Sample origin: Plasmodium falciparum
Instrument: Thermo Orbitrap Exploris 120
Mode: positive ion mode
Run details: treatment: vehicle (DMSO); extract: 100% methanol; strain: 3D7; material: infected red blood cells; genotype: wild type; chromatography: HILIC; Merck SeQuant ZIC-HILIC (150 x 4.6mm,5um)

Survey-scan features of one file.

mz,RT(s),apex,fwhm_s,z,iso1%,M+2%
75.502,19,2.4e6,17,-,-,-
162.149,34,2.4e6,15,-,-,-
212.095,49,1.2e7,14,-,-,-
75.502,50,2.6e6,42,-,-,-
75.502,81,2.5e6,36,-,-,-
212.095,95,1.2e7,39,-,-,-
212.095,100,1.2e7,8,-,-,-
212.095,133,1.6e7,32,-,-,-
75.502,133,2.6e6,41,-,-,-
575.504,139,5.0e6,9,1,42,-
840.576,139,3.9e6,11,1,45,-
599.504,139,2.6e6,9,1,47,-
766.559,139,5.1e7,9,1,46,11
792.575,139,3.9e7,9,1,45,-
790.559,139,2.8e7,11,1,48,-
764.544,139,1.9e7,9,1,45,-
577.519,139,1.7e7,10,1,41,8
814.559,139,1.4e7,9,1,48,-
603.535,139,9.8e6,10,1,44,-
816.575,139,6.7e6,9,1,45,23
749.533,139,6.0e6,10,1,42,-
601.520,139,5.3e6,9,1,37,-
775.549,139,3.5e6,10,1,51,-
842.591,139,2.6e6,9,1,50,13
85.174,139,2.4e6,6,-,-,-
788.544,140,2.1e7,12,1,49,-
786.528,140,7.8e6,12,1,48,-
762.529,140,7.7e6,15,1,45,-
605.552,140,3.9e6,11,1,45,9
812.544,141,2.0e7,15,1,49,-
810.528,141,4.9e6,12,1,47,-
836.544,143,9.5e6,14,1,55,-
838.560,143,5.2e6,14,1,51,-
84.510,144,4.7e6,4,-,-,-
634.541,144,3.4e6,25,-,-,-
658.541,144,2.7e6,17,1,45,-
680.481,146,4.8e6,15,1,48,14
739.511,147,2.6e6,32,-,-,-
780.554,148,3.3e7,18,1,47,-
806.570,148,2.4e7,20,1,51,-
660.557,148,3.8e6,26,1,44,-
663.454,148,3.2e6,15,1,54,-
636.557,148,3.2e6,28,-,-,-
754.539,148,3.1e6,21,1,58,-
782.570,149,8.2e7,31,1,47,-
730.539,149,6.4e6,31,-,-,-
714.507,149,5.0e6,56,1,44,-
832.585,149,3.9e6,18,1,56,-
86.953,149,3.8e6,30,-,-,-
89.843,149,2.9e6,27,-,-,-
784.585,149,6.6e7,57,1,49,-
808.585,149,6.4e7,32,1,51,-
738.507,149,5.7e6,37,-,-,-
796.585,149,2.7e6,55,-,-,-
795.573,149,2.6e6,51,-,-,-
756.554,150,3.3e7,33,1,46,-
740.523,150,7.6e6,97,1,50,-
764.523,150,3.8e6,41,-,-,-
835.604,151,5.3e6,38,-,-,-
665.976,152,2.6e6,24,-,-,-
667.522,152,2.4e6,24,-,-,-
690.546,152,2.4e6,28,-,-,-
732.554,153,4.5e7,58,1,44,-
794.569,153,4.1e6,134,-,-,-
770.570,153,3.8e6,133,-,-,-
731.542,153,2.9e6,40,-,-,-
758.570,154,1.6e8,58,1,49,-
706.539,154,1.1e7,69,1,46,12
834.601,154,9.5e6,41,-,-,-
84.286,154,7.7e6,59,-,-,-
645.308,154,4.2e6,10,-,-,-
84.398,154,3.8e6,52,-,-,-
87.177,154,3.0e6,42,-,-,-
636.502,154,2.6e6,22,-,-,-
652.412,154,2.5e6,20,-,-,-
632.000,155,2.9e6,7,-,-,-
645.409,156,4.4e6,9,-,-,-
654.113,157,4.0e6,8,-,-,-
661.084,157,3.1e6,9,-,-,-
685.133,157,3.0e6,17,-,-,-
649.912,157,2.7e6,10,-,-,-
684.932,158,3.2e6,19,-,-,-
654.013,158,3.2e6,12,-,-,-
680.651,158,2.8e6,15,3,69,-
690.435,159,4.7e6,5,-,-,-
654.214,159,3.7e6,20,-,-,-
663.019,159,3.6e6,19,-,-,-
654.314,159,3.5e6,14,-,-,-
651.412,159,3.1e6,14,-,-,-
685.655,159,3.1e6,9,-,-,-
693.738,159,2.7e6,7,-,-,-
724.788,159,3.2e6,6,-,-,-
649.811,159,3.2e6,23,-,-,-
676.095,159,2.5e6,15,-,-,-
656.192,159,2.4e6,24,3,83,-
663.120,160,4.0e6,4,-,-,-
656.415,160,4.0e6,24,-,-,-
640.805,160,3.2e6,20,-,-,-
675.983,160,2.7e6,23,-,-,-
695.439,160,2.6e6,13,-,-,-
700.107,160,2.5e6,13,3,196,-
689.334,160,2.5e6,8,-,-,-
641.006,161,4.5e6,9,-,-,-
667.221,161,3.6e6,15,-,-,-
636.603,161,3.3e6,13,-,-,-
667.120,161,2.9e6,5,2,71,-
644.226,161,2.5e6,5,-,-,-
627.798,161,2.5e6,15,-,-,-
676.227,162,4.4e6,7,-,-,-
670.979,162,3.7e6,10,-,-,-
760.630,162,3.1e6,20,-,-,-
658.416,162,3.0e6,11,-,-,-
670.868,162,2.9e6,14,-,-,-
632.201,162,2.7e6,16,-,-,-
684.832,162,2.6e6,32,-,-,-
675.871,162,2.4e6,33,-,-,-
640.706,162,2.4e6,13,-,-,-
662.918,163,3.9e6,10,-,-,-
676.026,163,3.7e6,15,-,-,-
649.711,163,3.5e6,10,-,-,-
658.616,163,3.3e6,18,-,-,-
685.032,163,3.3e6,8,-,-,-
632.401,163,2.8e6,8,-,-,-
646.632,163,2.6e6,11,-,-,-
648.410,163,2.5e6,12,-,-,-
636.848,163,2.4e6,6,-,-,-
810.601,164,2.4e7,101,1,51,-
836.616,164,8.6e6,110,-,-,-
658.516,164,4.0e6,13,-,-,-
671.824,164,3.7e6,18,-,-,-
676.126,164,3.7e6,10,-,-,-
680.730,164,2.9e6,13,-,-,-
645.509,164,2.8e6,24,-,-,-
670.756,164,2.7e6,12,-,-,-
695.550,164,2.7e6,16,-,-,-
660.973,164,2.6e6,9,-,-,-
627.899,164,2.6e6,9,-,-,-
671.924,164,2.5e6,14,2,61,-
636.403,165,5.8e6,12,-,-,-
667.422,165,4.3e6,21,1,37,-
767.542,165,3.9e6,108,-,-,-
760.629,165,3.4e6,7,1,48,-
680.630,165,3.2e6,16,-,-,-
710.114,165,3.0e6,15,-,-,-
700.218,166,3.3e6,10,-,-,-
654.415,166,2.7e6,8,-,-,-
672.025,166,2.5e6,13,-,-,-
695.326,166,2.5e6,15,-,-,-
671.724,167,3.9e6,21,-,-,-
676.428,167,3.1e6,20,-,-,-
675.760,167,3.1e6,8,-,-,-
658.717,167,2.9e6,29,-,-,-
662.818,168,4.3e6,15,-,-,-
649.610,168,4.0e6,14,-,-,-
667.322,168,3.6e6,20,-,-,-
640.905,168,3.1e6,11,-,-,-
662.719,168,2.8e6,11,-,-,-
661.196,168,2.6e6,21,-,-,-
689.234,168,2.6e6,21,-,-,-
695.215,168,2.4e6,8,-,-,-
685.544,168,2.4e6,17,-,-,-
680.429,169,4.7e6,13,-,-,-
710.002,169,2.7e6,12,-,-,-
653.913,169,2.7e6,9,-,-,-
632.100,169,2.6e6,25,-,-,-
661.307,169,2.5e6,21,-,-,-
705.445,169,2.4e6,14,-,-,-
837.620,169,5.2e6,55,1,30,-
649.510,169,3.7e6,14,-,-,-
84.622,170,1.2e7,25,-,-,-
671.624,170,3.6e6,11,-,-,-
721.558,170,3.4e6,96,-,-,-
645.208,170,2.9e6,16,2,66,-
84.510,171,2.8e7,25,-,-,-
766.538,171,7.9e6,108,-,-,-
680.763,171,2.8e6,21,-,-,-
760.585,172,6.0e8,122,1,46,-
786.601,172,1.0e8,128,-,-,-
747.573,172,1.3e7,173,-,-,-
772.585,172,8.6e6,90,1,46,-
87.625,172,5.2e6,20,-,-,-
87.401,172,4.7e6,108,-,-,-
84.733,172,3.2e6,62,-,-,-
730.574,172,3.0e6,131,-,-,-
202.078,174,6.9e6,113,-,-,-
675.544,174,2.5e6,55,1,46,-
689.435,175,2.6e6,29,-,-,-
760.628,176,3.6e6,15,-,-,-
701.560,177,2.5e6,57,-,-,-
703.575,178,3.7e7,70,-,-,-
84.510,178,2.8e7,13,-,-,-
84.622,178,1.3e7,5,-,-,-
720.555,178,7.9e6,89,-,-,-
87.736,178,2.9e6,24,-,-,-
734.570,181,1.2e8,126,1,45,11
787.604,181,4.9e7,129,-,-,-
704.579,181,1.5e7,75,1,23,-
760.539,181,4.1e6,118,-,-,-
81.731,181,2.7e6,124,-,-,-
81.619,182,5.9e6,95,-,-,-
760.631,190,3.7e6,84,1,42,-
224.186,192,6.3e6,15,1,13,-
400.342,192,3.9e6,22,-,-,-
428.373,192,2.8e6,28,-,-,-
426.358,192,2.6e6,27,1,33,-
207.159,195,1.9e7,16,1,10,-
228.196,195,1.5e7,21,1,15,-
214.180,195,2.9e6,16,1,16,-
251.185,197,6.3e6,15,1,14,-
496.340,197,2.4e6,19,1,26,-
226.180,198,5.0e6,8,1,16,-
244.191,198,4.6e6,8,1,17,-
87.625,199,7.2e6,35,-,-,-
87.736,200,3.3e6,24,-,-,-
679.512,201,8.7e7,9,1,39,8
340.259,201,3.1e7,11,2,41,-
75.502,201,4.2e6,8,-,-,-
453.344,202,2.4e8,5,1,26,3
470.370,202,1.2e7,5,1,24,-
696.538,202,2.7e6,10,1,38,-
656.416,202,2.6e6,4,-,-,-
599.402,203,2.9e7,4,1,29,-
239.149,203,9.7e6,3,1,7,-
636.335,203,8.8e6,4,-,-,-
361.140,203,5.3e6,4,-,-,-
372.249,203,5.3e6,3,-,-,-
300.201,203,4.8e6,4,-,-,-
413.289,203,4.6e6,4,2,30,-
242.102,203,2.6e6,4,-,-,-
373.233,204,2.9e8,4,1,19,2
462.349,204,1.4e7,5,2,50,-
530.282,204,1.2e7,4,1,24,-
476.250,204,1.0e7,4,1,26,-
355.223,204,2.9e6,4,-,-,-
697.522,205,5.8e6,10,1,40,8
227.175,206,4.5e7,16,1,13,-
349.265,207,8.1e6,10,2,39,-
742.539,207,6.4e6,127,-,-,-
87.625,211,7.1e6,4,-,-,-
760.549,213,3.6e6,33,-,-,-
716.523,215,9.9e6,130,-,-,-
369.352,215,5.1e6,27,-,-,-
87.736,215,4.1e6,14,-,-,-
84.510,216,2.5e7,11,-,-,-
212.095,217,2.4e7,26,-,-,-
636.557,217,3.1e6,67,1,49,-
87.625,219,8.1e6,7,-,-,-
613.560,220,2.5e6,31,1,29,-
812.617,222,9.8e6,139,-,-,-
774.601,223,3.0e7,138,-,-,-
744.554,223,1.4e7,151,-,-,-
84.622,223,1.2e7,61,-,-,-
744.589,223,4.9e6,122,-,-,-
743.542,223,3.2e6,125,-,-,-
762.594,227,8.5e7,148,-,-,-
768.554,227,9.2e6,145,1,47,-
748.587,227,8.6e6,129,1,50,13
87.736,227,4.9e6,11,-,-,-
717.526,227,4.5e6,123,-,-,-
776.608,227,3.8e6,128,1,17,-
84.510,230,2.4e7,22,-,-,-
813.620,230,5.0e6,139,1,44,-
745.592,230,2.5e6,119,-,-,-
87.625,238,1.0e7,23,-,-,-
745.558,238,6.6e6,154,-,-,-
212.095,240,2.4e7,71,-,-,-
639.576,241,3.0e6,71,-,-,-
764.608,243,5.7e6,111,-,-,-
753.562,243,2.4e6,91,-,-,-
117.139,246,2.5e6,61,-,-,-
788.616,249,2.4e8,142,1,47,13
718.539,249,3.8e7,130,1,45,-
746.570,249,2.9e7,175,-,-,-
763.604,249,2.2e7,126,-,-,-
87.736,249,5.4e6,23,-,-,-
81.619,249,4.9e6,6,-,-,-
775.604,250,1.4e7,138,-,-,-
752.559,250,5.2e6,91,-,-,-
791.626,254,5.9e6,135,-,-,-
81.619,254,4.6e6,6,-,-,-
612.557,255,4.8e6,74,-,-,-
84.622,258,8.7e6,21,-,-,-
87.401,258,3.5e6,38,-,-,-
638.572,259,7.4e6,78,-,-,-
87.736,261,5.4e6,7,-,-,-
81.619,262,4.4e6,18,-,-,-
816.648,262,2.6e6,121,-,-,-
640.589,263,3.9e6,55,-,-,-
87.736,266,5.2e6,14,-,-,-
720.551,266,2.7e6,43,-,-,-
802.632,267,2.8e6,116,-,-,-
79.021,268,2.5e6,5,-,-,-
649.633,273,3.4e6,83,-,-,-
788.597,274,3.0e6,9,-,-,-
87.625,280,9.9e6,22,-,-,-
648.629,280,8.1e6,80,-,-,-
84.622,280,6.3e6,10,-,-,-
87.736,280,4.9e6,11,-,-,-
81.619,280,3.1e6,45,-,-,-
79.021,285,3.9e6,28,-,-,-
84.622,290,4.8e6,46,-,-,-
84.510,293,1.0e7,23,-,-,-
876.801,297,4.4e6,92,-,-,-
650.646,300,2.9e6,77,-,-,-
87.625,301,7.4e6,8,-,-,-
872.770,303,4.8e6,82,-,-,-
896.770,303,4.7e6,78,-,-,-
900.801,303,4.2e6,92,-,-,-
877.805,303,2.8e6,87,1,33,-
898.786,305,6.3e6,81,1,64,-
870.754,305,2.5e6,81,1,61,-
87.625,307,6.4e6,31,-,-,-
87.736,307,3.1e6,16,-,-,-
212.095,310,1.0e7,28,-,-,-
922.786,310,3.4e6,82,1,63,-
874.786,311,5.2e6,93,-,-,-
875.789,315,3.1e6,94,-,-,-
84.510,316,7.0e6,23,-,-,-
924.801,316,3.6e6,71,-,-,-
897.773,316,3.0e6,79,-,-,-
873.773,316,2.9e6,87,-,-,-
902.817,316,2.6e6,93,-,-,-
901.805,316,2.4e6,93,-,-,-
81.045,322,2.6e6,13,-,-,-
79.021,327,5.3e6,34,-,-,-
144.982,332,2.5e6,15,-,-,-
81.045,335,2.5e6,14,-,-,-
79.021,336,5.8e6,8,-,-,-
81.045,347,2.8e6,5,-,-,-
130.159,348,4.5e6,51,-,-,-
401.265,348,7.0e6,63,-,-,-
788.545,351,3.0e6,74,1,43,-
790.560,355,6.3e6,82,1,48,-
87.625,355,3.1e6,16,-,-,-
610.184,361,2.6e6,64,1,46,32
90.410,363,2.7e6,15,-,-,-
785.653,364,3.4e6,73,1,53,-
811.669,365,7.5e6,159,1,52,-
703.575,366,6.5e7,20,1,47,8
813.684,366,6.1e7,91,1,52,-
815.699,366,5.2e7,44,1,48,13
787.669,366,2.0e7,47,1,51,13
731.606,366,8.1e6,29,1,48,-
801.685,366,5.0e6,45,1,48,15
689.560,366,3.5e6,14,1,39,-
841.716,366,3.2e6,62,-,-,-
78.176,366,3.1e6,20,-,-,-
759.638,366,2.9e6,30,1,54,-
90.410,366,2.8e6,5,-,-,-
675.544,367,4.3e6,12,1,37,8
701.560,367,2.8e6,20,1,41,-
428.373,368,5.0e6,10,1,31,-
75.502,368,4.7e6,4,-,-,-
426.358,368,4.5e6,8,1,26,-
75.613,368,4.1e6,4,-,-,-
733.624,368,2.6e6,44,-,-,-
400.342,369,7.2e6,6,1,21,-
75.502,370,5.3e7,4,-,-,-
453.343,371,2.1e9,5,1,27,4
387.249,371,1.7e8,5,1,20,2
470.370,371,1.2e8,5,1,24,4
613.417,371,1.8e7,5,1,32,8
496.340,371,5.8e6,5,1,21,-
524.371,371,4.6e6,6,1,31,-
466.330,371,3.4e6,5,-,-,-
454.294,371,3.1e6,4,-,-,-
680.728,371,2.4e6,5,-,-,-
679.512,372,1.2e9,5,1,42,9
227.175,372,2.5e8,5,1,12,-
696.538,372,4.4e7,5,1,38,7
75.613,372,2.2e7,5,-,-,-
202.078,372,8.4e6,5,1,16,-
905.680,372,7.8e6,5,1,50,-
475.326,372,5.5e6,5,1,36,-
75.725,372,4.0e6,5,-,-,-
680.476,372,2.9e6,5,-,-,-
124.087,372,2.7e6,5,-,-,-
526.314,372,2.7e6,4,-,-,-
476.250,373,4.3e7,5,1,24,-
453.845,373,2.3e7,5,1,7,-
530.282,373,2.2e7,4,1,21,-
79.021,373,1.7e7,5,-,-,-
298.097,373,7.1e6,4,-,-,-
203.139,373,5.5e6,4,-,-,-
130.159,373,4.9e6,6,-,-,-
701.494,373,4.2e6,5,1,46,-
372.249,373,3.9e6,4,-,-,-
332.331,373,3.8e6,7,-,-,-
355.064,373,3.6e6,4,-,-,-
371.265,373,3.4e6,4,-,-,-
227.677,373,3.2e6,6,-,-,-
368.425,373,2.7e6,5,-,-,-
340.260,374,1.6e8,8,2,40,-
599.402,374,1.9e7,4,1,33,6
123.055,374,5.6e6,4,-,-,-
413.288,374,5.5e6,4,2,36,-
526.372,374,3.6e6,4,1,18,-
302.305,374,2.6e6,8,1,22,85
442.266,374,2.5e6,4,-,-,-
786.601,377,1.0e7,50,1,45,-
